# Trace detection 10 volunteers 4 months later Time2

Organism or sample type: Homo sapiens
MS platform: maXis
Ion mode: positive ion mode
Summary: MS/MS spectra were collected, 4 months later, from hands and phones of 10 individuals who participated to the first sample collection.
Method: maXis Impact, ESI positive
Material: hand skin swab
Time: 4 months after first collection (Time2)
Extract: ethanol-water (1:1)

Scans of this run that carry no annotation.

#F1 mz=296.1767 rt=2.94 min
89.0581;46% 109.0620;41% 115.0405;41% 124.0830;43% 125.0562;45% 132.0556;41% 139.0811;55% 151.0400;92% 176.9663;48% 177.1146;53% 181.0108;43% 181.0948;47% 199.0755;65% 204.1110;42% 211.0761;62% 221.1371;45% 223.0761;44% 231.0358;45% 233.0966;82% 236.0971;47% 238.0983;47% 255.0531;48% 256.0617;52% 272.1575;43% 279.1416;62% 280.1678;44% 287.0959;47% 296.1805;100%

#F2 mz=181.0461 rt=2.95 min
85.0278;6% 95.9721;5% 97.9870;5% 110.0318;6% 114.1031;5% 133.0569;5% 138.0292;8% 138.9614;4% 139.0458;6% 140.8399;4% 141.9608;4% 149.0627;6% 150.0582;5% 150.8541;6% 153.0551;9% 154.0610;4% 155.0656;6% 158.0388;6% 158.9760;5% 159.0676;5% 159.9713;6% 162.0573;5% 167.0252;5% 167.0663;4% 169.0606;11% 170.0663;6% 173.0747;6% 181.0500;100%

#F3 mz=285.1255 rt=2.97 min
93.0721;50% 107.0428;49% 107.0840;57% 120.0789;51% 140.1510;50% 142.9998;51% 143.1046;44% 147.0817;46% 151.0342;53% 155.1077;63% 164.0854;59% 181.0470;100% 185.0495;56% 188.0506;52% 206.0062;52% 213.9948;50% 222.1207;50% 223.0917;49% 225.0938;54% 227.0598;53% 243.0495;61% 257.1009;59% 261.0861;50% 262.1129;56% 264.0485;89% 266.1496;44% 274.0717;80% 281.0679;55%

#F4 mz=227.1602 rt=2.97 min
85.0670;12% 93.0690;12% 99.0446;17% 107.0827;18% 109.1003;56% 121.0998;17% 123.0822;20% 123.1151;13% 125.0971;17% 127.1123;55% 128.1151;13% 133.0977;26% 137.0972;12% 149.1357;25% 151.1100;18% 152.1145;20% 155.0658;14% 159.1042;13% 165.0661;12% 167.1423;33% 173.1321;23% 188.0726;12% 191.1447;53% 192.1449;17% 197.0534;12% 209.1529;91% 210.1544;21% 227.1640;100%

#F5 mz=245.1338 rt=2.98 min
97.0673;17% 97.0995;52% 101.0953;27% 124.0302;17% 125.0950;100% 135.0789;18% 138.0925;18% 145.0997;21% 147.0457;18% 158.0741;18% 160.0798;21% 162.9429;24% 164.0474;25% 171.1012;55% 172.0978;18% 180.0083;18% 181.1208;19% 183.9927;19% 189.1125;51% 199.0841;27% 206.1350;19% 208.1442;22% 212.0576;25% 213.0558;19% 223.0742;19% 227.1315;98% 229.0890;23% 233.0795;18%

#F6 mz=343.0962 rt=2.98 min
84.0781;7% 123.0452;7% 127.0420;9% 137.0957;7% 139.0507;7% 140.0523;7% 151.0793;8% 155.0664;10% 162.0720;7% 163.0736;8% 167.0692;7% 177.0883;8% 181.0495;100% 182.0506;10% 183.0498;12% 211.0763;7% 234.0863;8% 237.0927;16% 245.1394;7% 253.1625;7% 282.1003;8% 292.7317;7% 311.0516;9% 325.0920;9% 325.0998;11% 325.1965;8% 325.2598;7% 341.2625;7%

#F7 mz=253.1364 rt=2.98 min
109.0600;31% 109.0975;30% 110.1017;35% 123.0767;35% 125.0987;33% 139.0742;38% 163.0700;35% 165.0610;33% 171.0309;29% 179.0695;32% 187.0805;38% 188.0808;34% 191.0677;29% 197.0506;34% 197.1177;35% 201.0124;30% 201.0688;37% 207.0762;34% 207.1020;30% 210.0712;31% 217.1217;33% 222.1032;29% 223.0831;43% 224.0860;32% 231.0709;35% 235.1014;34% 235.1317;100% 245.1394;29%

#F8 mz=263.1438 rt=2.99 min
83.0828;16% 97.0998;28% 107.0821;12% 125.0946;23% 127.0765;14% 128.0836;14% 140.0523;17% 150.0950;12% 171.0997;68% 181.0905;14% 185.0119;11% 189.1125;31% 190.0923;13% 190.1156;19% 198.9567;13% 206.0607;17% 209.1549;12% 210.0683;15% 224.0679;14% 227.1289;72% 227.1668;22% 230.0479;17% 232.1143;12% 235.1320;15% 245.1387;100% 246.1397;25% 251.1147;15% 255.1340;12%

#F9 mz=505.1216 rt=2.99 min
133.0548;9% 135.1134;22% 159.0816;9% 175.1455;9% 192.1477;9% 193.1573;20% 194.1558;15% 201.0096;10% 209.0484;10% 209.1536;16% 211.1682;100% 212.1692;13% 213.1903;9% 219.0927;14% 255.1742;9% 260.1964;9% 264.0340;10% 265.1465;11% 267.1592;18% 289.1367;9% 303.1125;10% 307.1296;11% 327.1433;9% 352.0758;11% 371.1879;9% 373.2225;23% 374.1417;10% 503.1956;12%

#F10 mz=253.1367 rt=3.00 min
95.0853;47% 99.0401;59% 109.0975;50% 111.0352;46% 113.0555;64% 123.0769;100% 125.0520;50% 146.9807;63% 173.0908;50% 176.0332;57% 177.0513;53% 189.1224;57% 193.0815;47% 197.0759;47% 199.1264;45% 207.0821;50% 208.0800;48% 209.1128;97% 211.1314;65% 213.0647;47% 222.1330;60% 235.1257;58% 235.1316;51% 237.1813;50% 237.2181;59% 242.0892;48% 245.1102;59% 249.0534;50%

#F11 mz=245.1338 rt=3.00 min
95.0485;17% 97.1003;20% 121.0867;18% 123.0437;15% 125.0977;17% 128.0612;18% 135.0851;18% 139.0790;17% 145.9714;17% 152.9886;19% 155.1130;17% 160.0547;21% 163.0803;16% 171.1031;23% 172.1103;16% 185.0852;23% 189.1123;62% 191.0404;20% 193.0787;19% 205.0822;14% 209.1494;18% 226.1167;19% 227.0993;16% 227.1272;18% 227.1983;14% 230.0813;21% 235.1056;23% 245.1377;100%

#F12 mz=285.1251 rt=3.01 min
85.0665;38% 99.0421;44% 101.0607;45% 125.0609;45% 125.0899;38% 140.0807;44% 155.0981;43% 158.9982;53% 181.0472;38% 192.0954;52% 201.0013;40% 205.0793;45% 209.1596;54% 213.1867;46% 215.0652;49% 222.0589;40% 222.1093;47% 225.0585;44% 243.1028;42% 249.1476;38% 251.1370;41% 257.1302;47% 267.1173;38% 268.1802;46% 272.0727;38% 274.7086;38% 275.0881;100% 277.0888;39%

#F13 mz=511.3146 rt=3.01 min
81.0384;8% 109.0290;7% 152.0399;7% 152.0865;7% 181.0485;57% 182.0555;10% 219.1001;8% 241.0715;8% 249.1099;7% 253.1438;10% 267.1588;100% 268.1606;16% 269.1425;7% 293.0793;7% 312.2451;7% 325.0806;13% 335.1666;7% 343.1027;24% 345.1644;8% 417.1009;7% 420.7263;7% 437.1448;7% 448.1512;8% 493.2315;8% 494.1587;7% 508.2515;10% 509.2298;11% 509.2800;8%

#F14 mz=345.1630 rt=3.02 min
131.0470;12% 133.0649;29% 134.0652;6% 137.0602;100% 145.0611;9% 147.0850;7% 151.0762;12% 153.0905;6% 163.0744;60% 164.0787;9% 169.0636;8% 175.0758;8% 177.0927;9% 181.0486;24% 182.0522;7% 182.0683;10% 189.0912;10% 200.0664;6% 263.1030;11% 267.0998;7% 295.1339;31% 296.1397;13% 297.1218;6% 327.0816;10% 327.1591;26% 328.1612;11% 334.0696;6% 343.2129;8%

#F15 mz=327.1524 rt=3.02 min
89.0599;45% 95.0814;36% 125.0920;39% 133.0623;88% 137.0611;86% 138.0598;49% 141.0913;37% 149.0572;64% 151.0793;100% 163.0744;93% 165.0866;41% 175.0732;53% 177.1015;37% 178.0829;36% 181.0502;72% 188.0958;36% 189.0927;66% 214.0592;40% 237.0984;39% 272.0364;37% 272.1152;40% 277.0621;41% 295.1384;41% 296.1380;40% 301.1281;38% 312.1393;45% 325.1672;82% 325.1973;44%

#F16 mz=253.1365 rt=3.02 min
85.0995;5% 99.0242;5% 109.0850;7% 111.0771;4% 114.0671;5% 117.9600;4% 123.1231;5% 124.0967;5% 127.1505;6% 163.0065;5% 163.0471;5% 165.1249;5% 182.0676;5% 185.0146;5% 188.9608;5% 191.1028;5% 193.0841;6% 199.0533;5% 207.1026;9% 214.0447;5% 219.7573;5% 232.0870;5% 234.1107;5% 235.0893;5% 235.1476;5% 237.0770;5% 243.1089;6% 253.1398;100%

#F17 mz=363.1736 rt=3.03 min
86.0975;9% 103.0536;9% 105.0651;9% 113.8377;9% 133.0634;17% 134.0680;9% 137.0598;100% 138.0634;19% 144.0492;9% 151.0759;16% 152.0756;14% 163.0749;35% 164.0812;23% 167.0697;10% 171.0819;9% 175.0759;13% 178.0988;11% 189.0912;13% 200.1865;10% 203.1054;20% 264.0535;9% 273.1109;9% 283.0538;9% 295.1301;44% 296.1407;22% 327.1567;32% 328.1642;14% 361.1736;12%

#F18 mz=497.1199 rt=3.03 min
110.0704;10% 121.0844;9% 155.0782;8% 181.0501;100% 182.0579;9% 191.1393;8% 199.0505;10% 210.0886;9% 244.1464;10% 253.1471;12% 267.1120;10% 267.1554;41% 279.1198;10% 294.2558;8% 330.0585;9% 337.1615;13% 343.1035;21% 366.1811;9% 369.1129;9% 371.1872;9% 375.0122;9% 405.0959;10% 407.8967;11% 411.1752;9% 418.1133;9% 428.1720;9% 469.2706;10% 494.2114;8%

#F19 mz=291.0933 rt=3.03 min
107.0821;57% 109.1016;56% 119.0172;66% 135.1151;65% 146.0675;61% 155.0163;59% 171.0595;65% 175.1417;56% 185.0309;73% 210.0511;60% 211.0503;75% 219.0380;54% 227.1622;52% 231.0149;65% 243.1740;54% 249.1003;61% 249.1317;69% 251.1200;73% 254.1135;67% 257.9988;55% 261.1058;60% 264.0438;76% 271.1606;55% 272.1148;59% 280.0849;57% 281.1151;69% 282.0867;64% 289.1484;100%

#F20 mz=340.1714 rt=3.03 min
89.0578;100% 102.0655;57% 120.0791;21% 128.0656;19% 131.1197;18% 133.0860;54% 139.0766;17% 146.0892;34% 155.0963;18% 156.1085;24% 168.0998;22% 177.1141;38% 192.0732;18% 207.0447;18% 208.0253;21% 218.0495;17% 221.1436;17% 225.1031;18% 228.1141;22% 233.0752;17% 267.1445;17% 271.0689;19% 273.0700;17% 306.0844;23% 313.0769;18% 314.1080;22% 321.1718;18% 324.6571;21%

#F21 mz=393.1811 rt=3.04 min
99.0460;48% 133.0846;51% 149.0242;56% 177.0088;48% 181.0479;50% 193.1394;45% 194.0976;45% 210.0828;58% 213.0762;46% 219.0587;65% 221.0841;62% 260.1579;46% 270.9968;44% 274.1446;45% 284.1028;46% 284.2001;49% 296.1331;57% 314.1397;48% 331.1501;49% 347.1437;45% 348.1582;49% 348.6635;57% 351.1056;46% 369.1348;44% 370.1735;100% 371.1833;88% 372.7110;48% 384.2256;67%

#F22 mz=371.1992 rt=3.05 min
121.1009;10% 133.1019;100% 134.1021;17% 135.0832;14% 137.0945;45% 138.0995;7% 147.1181;8% 149.0921;9% 149.1323;19% 150.1385;11% 151.1100;11% 163.1472;8% 173.1330;23% 174.1351;7% 177.1094;10% 186.0909;7% 191.1440;96% 192.1446;20% 208.1056;8% 209.1203;8% 209.1535;100% 262.9872;8% 273.0713;9% 349.6749;9% 356.2742;7% 369.2278;20% 369.6855;7% 371.2041;7%

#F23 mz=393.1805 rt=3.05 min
97.0653;44% 125.1009;46% 133.1190;42% 149.0216;49% 149.0459;45% 167.1463;46% 184.0980;43% 193.0840;71% 211.0923;47% 221.2320;61% 237.9971;44% 241.1392;53% 267.1282;46% 267.1607;42% 273.0746;43% 296.1570;53% 303.1257;44% 307.0789;51% 312.0373;44% 324.2125;45% 331.2527;43% 343.0965;48% 348.1581;43% 351.0496;42% 370.1713;51% 371.1794;100% 372.1041;44% 389.7772;45%

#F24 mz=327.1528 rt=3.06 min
119.0895;49% 123.0436;51% 129.0540;58% 133.0708;50% 137.0591;90% 140.1183;66% 142.1018;57% 143.1042;48% 144.0782;49% 145.0997;50% 147.1133;50% 151.0768;53% 163.0725;53% 171.0855;52% 189.0811;55% 226.0925;48% 226.1463;58% 229.0829;50% 233.0764;66% 252.7826;50% 254.0332;54% 273.0779;48% 282.0902;62% 287.1400;50% 307.1957;70% 325.1584;100% 325.1951;62% 325.2310;52%

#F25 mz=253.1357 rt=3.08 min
105.0710;100% 109.0681;64% 121.0666;78% 123.0879;78% 125.1006;82% 134.9968;68% 137.0930;75% 145.0970;81% 149.0918;66% 151.0716;60% 153.1359;62% 159.1164;68% 164.0674;69% 169.1202;79% 172.9777;78% 191.0370;64% 205.0103;66% 206.0746;66% 209.1544;77% 213.1134;68% 213.1890;65% 222.0819;68% 226.0381;86% 227.0566;68% 234.1010;95% 235.0903;75% 242.0946;87% 245.0672;77%

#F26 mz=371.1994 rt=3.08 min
89.0559;22% 99.0430;22% 105.0750;22% 109.0619;35% 123.0402;24% 127.0650;21% 133.0993;54% 144.0745;52% 149.1287;41% 151.1073;24% 173.1381;25% 191.1414;100% 192.1456;22% 193.0366;27% 204.0283;23% 204.0738;27% 209.1516;57% 210.1144;25% 221.1427;23% 237.1435;21% 273.1332;25% 282.1063;22% 289.0616;21% 355.1326;21% 356.2780;29% 363.1777;21% 369.2189;34% 371.1998;34%

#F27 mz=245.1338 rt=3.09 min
97.1010;28% 109.0992;27% 125.0957;100% 131.0782;20% 135.0753;39% 151.1179;38% 153.0865;42% 171.0388;29% 171.1025;59% 172.0935;25% 189.1126;68% 190.0862;23% 198.0514;32% 198.1887;27% 201.0569;24% 207.0956;21% 207.1357;24% 210.1427;25% 214.1896;23% 223.0790;25% 223.1037;27% 224.1017;28% 226.0918;24% 227.0905;65% 227.1225;67% 227.2094;21% 228.1276;53% 228.1600;24%

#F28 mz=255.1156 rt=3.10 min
107.0828;5% 123.0432;5% 123.0830;5% 125.0560;5% 137.0603;5% 139.0728;7% 148.9677;6% 162.0646;4% 173.0953;4% 174.0576;5% 176.9712;9% 186.0713;7% 197.1115;4% 210.0331;7% 213.2294;4% 215.0701;7% 215.1343;6% 219.2193;6% 223.0734;5% 233.0909;10% 235.1251;6% 236.0935;6% 237.1283;4% 237.1588;5% 239.0938;6% 240.1258;5% 253.1366;5% 255.1190;100%

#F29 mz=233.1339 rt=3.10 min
95.0860;12% 105.0662;26% 123.0797;36% 130.0548;13% 133.0975;19% 139.0339;11% 145.0609;12% 147.1104;13% 151.0732;88% 152.0757;12% 161.1036;13% 169.0862;39% 170.0946;12% 173.0624;23% 179.1063;11% 179.1356;16% 180.0531;12% 180.0744;14% 190.0608;13% 190.9736;12% 192.0698;11% 197.1184;100% 203.0684;13% 209.0719;23% 214.0789;11% 215.1284;58% 216.1331;24% 217.0809;18%

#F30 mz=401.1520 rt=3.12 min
111.0404;25% 167.0706;100% 193.0809;27% 202.0587;46% 205.0882;39% 207.0816;25% 208.0507;28% 217.0860;86% 220.1052;26% 221.0600;38% 275.0781;26% 291.0752;27% 293.0782;40% 306.0989;43% 310.0826;32% 315.0846;51% 316.0846;26% 319.0987;41% 322.0754;33% 329.1292;25% 331.0710;26% 331.1116;53% 351.1199;42% 352.1163;28% 379.1087;26% 383.1500;56% 383.1966;34% 399.3036;30%

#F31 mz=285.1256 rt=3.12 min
99.0432;12% 135.1125;10% 138.0221;12% 140.0050;11% 147.1154;12% 148.0899;12% 165.0274;15% 183.1022;10% 184.1081;10% 185.9141;13% 186.0498;10% 188.1160;15% 190.1359;11% 191.0646;12% 204.0824;12% 211.0958;14% 222.0968;10% 223.1362;13% 240.2403;10% 249.1250;10% 251.1647;11% 260.1157;11% 262.0516;12% 263.0998;10% 264.1273;10% 267.1895;12% 275.0807;10% 285.1299;100%

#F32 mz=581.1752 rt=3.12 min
129.0535;16% 145.0971;9% 147.0646;13% 153.0176;18% 161.0605;10% 195.0273;17% 207.0271;9% 263.0642;10% 267.1559;11% 271.0620;36% 272.0591;9% 273.0294;8% 273.0743;100% 274.0757;10% 283.1515;11% 297.1622;9% 307.1493;13% 310.0956;10% 315.0890;12% 356.1612;9% 401.1151;10% 419.1373;16% 420.1340;11% 433.1061;14% 434.1146;10% 435.1287;46% 436.1189;10% 496.1991;8%

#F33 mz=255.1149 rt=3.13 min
86.0641;56% 93.0736;66% 125.9927;53% 152.9488;45% 153.0744;37% 155.0581;45% 169.0840;80% 176.0697;54% 177.0906;34% 178.0984;39% 181.0964;56% 181.1553;42% 184.0896;51% 185.0495;44% 193.1528;40% 194.0223;41% 197.1201;35% 199.1006;45% 209.0797;38% 209.1171;47% 233.2037;51% 234.0859;100% 235.1010;44% 235.9929;35% 236.1061;45% 237.1163;42% 237.1562;79% 237.2236;87%

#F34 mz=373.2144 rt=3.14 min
89.0570;4% 95.0852;3% 109.1007;6% 119.0846;8% 133.0975;10% 134.1052;2% 135.1167;11% 136.1185;4% 137.0962;6% 151.1141;4% 151.1425;5% 166.0863;5% 175.1471;12% 177.0934;3% 188.1041;3% 191.1402;3% 192.1440;2% 193.0844;5% 193.1594;31% 193.1947;2% 209.1582;4% 211.1697;100% 212.1721;19% 213.1776;3% 221.1138;4% 302.1085;2% 310.0927;2% 353.1933;3%

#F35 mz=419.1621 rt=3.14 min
115.0513;9% 161.0550;9% 167.0706;57% 173.0589;77% 187.0780;13% 190.0628;28% 203.0676;9% 205.0852;54% 206.0859;16% 217.0846;100% 219.0919;8% 235.0958;34% 247.0971;10% 265.1061;70% 269.0815;11% 270.0867;12% 299.0892;10% 309.1098;8% 315.0856;15% 330.1106;19% 331.1548;8% 335.0860;8% 337.1102;9% 352.1301;8% 383.1484;22% 398.1319;9% 399.1253;8% 401.1570;43%

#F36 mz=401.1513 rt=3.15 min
89.0626;51% 100.0487;46% 133.0923;57% 165.0155;93% 166.0853;100% 167.0673;61% 190.0621;53% 209.0916;48% 218.0905;88% 239.0699;45% 247.0721;47% 251.1430;53% 257.0948;48% 268.0952;54% 273.0286;46% 306.1380;66% 316.0898;80% 319.0978;47% 325.0644;53% 327.1361;59% 328.0835;59% 343.1223;72% 364.1083;50% 369.1270;57% 382.2617;49% 383.1512;66% 399.2357;56% 401.1497;98%

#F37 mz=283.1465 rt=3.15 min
83.0447;68% 101.0566;82% 103.0774;87% 111.0393;71% 111.1106;72% 123.0370;68% 123.0789;72% 143.1095;80% 154.0513;76% 158.9932;84% 160.9976;74% 161.0961;82% 173.0959;70% 183.0992;84% 185.1391;75% 205.1167;79% 207.0704;71% 209.1146;82% 211.1027;72% 223.1107;71% 229.1131;72% 247.2441;87% 249.1034;74% 249.1568;71% 254.2308;100% 265.1217;80% 268.0658;75% 281.1017;71%

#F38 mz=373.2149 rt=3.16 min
109.1008;18% 119.0848;24% 123.0799;9% 135.1179;14% 136.1211;9% 137.0922;15% 151.1088;10% 151.1498;9% 153.0219;11% 175.1488;30% 179.0687;8% 191.1403;9% 192.1506;7% 193.0825;10% 193.1563;28% 194.1583;7% 197.1626;6% 210.9377;7% 211.1701;100% 212.1766;18% 219.0441;6% 247.1318;7% 300.1481;6% 303.0817;13% 304.0851;8% 325.0859;12% 326.0718;7% 371.2757;7%

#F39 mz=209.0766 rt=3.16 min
91.0667;35% 93.0354;20% 93.0681;22% 117.0286;26% 121.0621;61% 123.0415;23% 125.0854;21% 131.0484;28% 132.0566;20% 133.1054;24% 145.0271;35% 146.0326;28% 149.0645;27% 153.0509;28% 163.0803;31% 163.1160;20% 164.0476;38% 166.0752;23% 177.0553;100% 178.0591;22% 179.0391;29% 181.0481;25% 181.0843;27% 188.0182;20% 191.0679;93% 193.1609;21% 197.0760;24% 201.2130;22%

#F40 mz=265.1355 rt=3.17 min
93.9611;41% 115.0514;32% 131.0879;46% 147.1038;39% 156.0514;32% 165.0892;31% 173.0566;100% 174.0610;67% 175.0392;36% 175.0708;33% 189.0540;35% 190.0614;61% 203.0692;33% 203.1401;39% 204.0688;38% 205.0884;63% 207.0961;35% 207.1394;33% 209.1140;51% 228.1333;68% 231.1417;63% 239.1625;33% 245.0742;39% 248.0650;41% 249.0754;31% 249.1155;31% 249.1421;66% 263.1295;61%

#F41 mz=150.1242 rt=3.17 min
97.9695;36% 105.9565;24% 106.0754;31% 109.0983;23% 116.9850;31% 123.0769;35% 132.0071;40% 132.0444;34% 132.0901;9% 133.0595;21% 134.0969;5% 135.1037;100%

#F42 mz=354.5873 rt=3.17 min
104.1086;38% 123.1122;35% 135.0805;41% 137.0725;41% 162.0754;35% 163.9787;36% 165.0586;43% 177.0574;35% 178.0511;38% 185.0411;42% 189.1224;36% 201.0436;48% 203.1061;41% 210.0368;34% 217.1571;41% 227.0244;34% 234.0896;50% 237.1568;39% 251.1149;47% 279.0569;35% 303.0802;36% 321.0846;43% 334.0770;77% 334.1463;46% 336.1320;36% 339.1820;48% 343.0882;100% 352.1768;38%

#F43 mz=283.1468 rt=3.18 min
96.0855;22% 96.1245;19% 97.0654;19% 99.0400;22% 107.0842;39% 109.0601;31% 109.1017;26% 125.0209;27% 127.1125;19% 129.0925;20% 137.0608;24% 139.1142;25% 157.9992;24% 160.1227;19% 163.1134;30% 183.0980;40% 205.1591;22% 211.1054;26% 217.0869;24% 226.0808;20% 227.0514;43% 229.0410;20% 229.1133;28% 243.2456;19% 251.1622;22% 261.0403;28% 279.0469;25% 283.1495;100%

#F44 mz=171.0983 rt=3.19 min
83.0502;5% 83.0858;24% 85.0320;5% 91.0534;5% 97.0595;5% 97.1023;40% 97.9990;5% 98.1045;4% 101.0627;4% 101.0947;5% 107.0872;20% 107.1048;5% 109.0601;5% 109.1044;8% 111.0415;4% 111.0780;8% 117.0690;6% 125.0967;100% 125.9822;4% 126.0977;18% 126.8501;5% 131.0445;6% 135.0808;9% 143.1073;12% 147.9885;4% 153.0899;20% 167.9683;4% 171.1017;49%

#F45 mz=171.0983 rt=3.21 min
81.0687;10% 83.0843;36% 85.0645;10% 88.9105;11% 93.0689;10% 94.0632;8% 97.1007;63% 98.1041;13% 104.0109;9% 107.0847;24% 108.0852;8% 110.9847;9% 111.0853;11% 125.0958;100% 125.1186;13% 126.1013;16% 130.0006;9% 135.0807;28% 143.0380;9% 143.1032;11% 146.0577;9% 149.0725;9% 153.0905;13% 154.0907;10% 154.1129;8% 154.9640;9% 161.0429;9% 171.1019;48%

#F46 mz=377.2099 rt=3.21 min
85.0262;7% 97.0966;5% 98.1072;5% 125.0969;10% 129.0567;7% 135.0806;8% 145.0499;6% 153.0910;11% 170.0845;5% 171.1001;100% 172.1019;6% 179.0748;8% 189.1107;100% 190.1162;10% 197.1175;5% 220.0758;5% 225.0383;10% 225.1446;5% 239.9105;5% 240.1000;5% 251.0923;6% 263.0870;6% 277.2108;6% 285.1568;6% 303.0834;5% 336.0583;5% 369.2796;6% 375.1718;6%

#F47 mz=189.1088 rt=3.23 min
83.0482;7% 83.0808;7% 84.9581;6% 97.0240;6% 97.1008;21% 97.8708;10% 98.1072;7% 99.0780;8% 105.0689;7% 106.8987;6% 107.0861;13% 122.0168;6% 125.0028;7% 125.0952;57% 125.9838;5% 132.9834;5% 135.0825;10% 143.1068;14% 148.9534;7% 153.0906;24% 155.0581;6% 156.0610;6% 168.0273;10% 170.0741;9% 171.1020;97% 172.1022;14% 173.0998;8% 189.1119;100%

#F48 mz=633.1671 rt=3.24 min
86.0937;18% 129.0538;18% 235.1621;17% 253.1559;19% 267.1552;24% 304.1317;18% 319.1498;21% 321.1642;25% 330.0399;20% 331.0982;53% 340.0681;24% 351.1814;43% 351.2281;20% 353.1965;20% 423.2069;18% 427.6938;20% 437.0839;19% 445.1680;18% 445.2142;20% 484.0838;22% 539.1865;31% 553.6267;19% 555.1872;22% 589.3052;19% 630.3154;24% 630.5327;19% 631.1755;26% 631.2332;100%

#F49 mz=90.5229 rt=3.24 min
79.0170;29% 79.5206;28% 87.9998;27% 88.0206;100% 90.5262;29%

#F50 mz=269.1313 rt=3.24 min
83.0518;50% 107.0902;40% 109.1035;43% 113.0616;43% 122.0432;34% 123.0810;34% 153.0203;38% 164.1160;39% 167.0741;38% 176.0724;39% 189.0234;33% 195.1357;39% 206.0862;61% 210.1142;37% 222.1318;100% 227.0582;77% 229.2152;37% 233.1400;37% 245.0720;60% 251.1283;47% 253.1052;41% 256.0998;43% 259.1089;40% 260.0901;50% 262.1645;48% 263.0805;68% 266.0587;53% 267.1506;37%

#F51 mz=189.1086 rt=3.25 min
81.0688;11% 88.9538;11% 97.1017;30% 99.0803;42% 107.0858;15% 121.9655;11% 125.0968;23% 125.9818;12% 126.1069;13% 131.0536;11% 131.9665;13% 132.9790;16% 136.0722;12% 143.1105;13% 143.9895;11% 144.9823;12% 154.0958;10% 156.0737;14% 162.9684;11% 165.1019;13% 167.9476;11% 171.0699;12% 171.1009;91% 172.0867;12% 172.1051;11% 173.1153;15% 179.0589;13% 189.1123;100%
